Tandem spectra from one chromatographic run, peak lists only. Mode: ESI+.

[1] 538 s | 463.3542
- 105.029; 22
- 158.966; 49
- 200.955; 44
- 420.303; 20
- 461.333; 246
- 461.406; 23
- 463.350; 999

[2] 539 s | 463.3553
- 135.007; 35
- 149.056; 26
- 158.961; 46
- 200.946; 48
- 222.089; 25
- 403.315; 25
- 460.419; 26
- 461.261; 40
- 461.338; 347
- 463.351; 999

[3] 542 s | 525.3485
- 184.888; 40
- 252.870; 45
- 270.314; 75
- 298.348; 69
- 483.340; 41
- 522.594; 999
- 523.388; 99
- 523.602; 679
- 525.345; 120

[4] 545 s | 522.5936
- 107.973; 20
- 184.893; 39
- 200.956; 30
- 270.320; 61
- 296.337; 32
- 298.352; 78
- 519.410; 36
- 520.362; 44
- 520.404; 27
- 522.596; 999

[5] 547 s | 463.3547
- 158.962; 85
- 164.089; 41
- 184.886; 41
- 239.182; 40
- 251.084; 39
- 419.300; 40
- 461.330; 193
- 461.382; 69
- 463.355; 999

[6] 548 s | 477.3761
- 135.004; 999
- 158.960; 739
- 184.890; 599
- 474.444; 446
- 475.307; 553
- 475.349; 925
- 475.395; 539

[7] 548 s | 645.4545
- 200.953; 163
- 216.917; 103
- 341.206; 129
- 357.200; 204
- 359.219; 999
- 360.209; 198
- 361.228; 114
- 576.490; 252
- 642.504; 158
- 643.450; 167

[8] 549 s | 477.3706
- 134.998; 92
- 136.084; 46
- 161.134; 41
- 195.091; 39
- 213.013; 39
- 270.990; 38
- 474.362; 40
- 475.347; 107
- 475.405; 80
- 477.372; 999

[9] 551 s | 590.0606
- 200.955; 458
- 216.925; 486
- 529.410; 652
- 530.424; 424
- 531.424; 476
- 531.465; 395
- 587.453; 999
- 588.404; 615
- 588.458; 597
- 588.509; 583

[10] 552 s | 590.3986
- 153.055; 410
- 216.922; 486
- 529.415; 565
- 531.432; 782
- 531.474; 377
- 587.391; 412
- 587.440; 602
- 587.478; 835
- 588.453; 999
- 588.543; 488

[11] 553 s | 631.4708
- 226.953; 341
- 325.201; 457
- 326.220; 161
- 343.216; 95
- 345.206; 353
- 373.232; 91
- 628.422; 134
- 629.313; 113
- 629.455; 942
- 631.472; 999

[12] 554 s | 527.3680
- 184.886; 38
- 245.156; 23
- 270.312; 26
- 485.417; 23
- 496.401; 28
- 524.577; 68
- 525.429; 41
- 525.587; 28
- 525.637; 35
- 527.368; 999

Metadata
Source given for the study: animalia
Mass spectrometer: maXis
Preparation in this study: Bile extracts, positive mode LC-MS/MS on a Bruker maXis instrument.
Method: positive mode LC-MS/MS, maXis
Material: bile
Dataset: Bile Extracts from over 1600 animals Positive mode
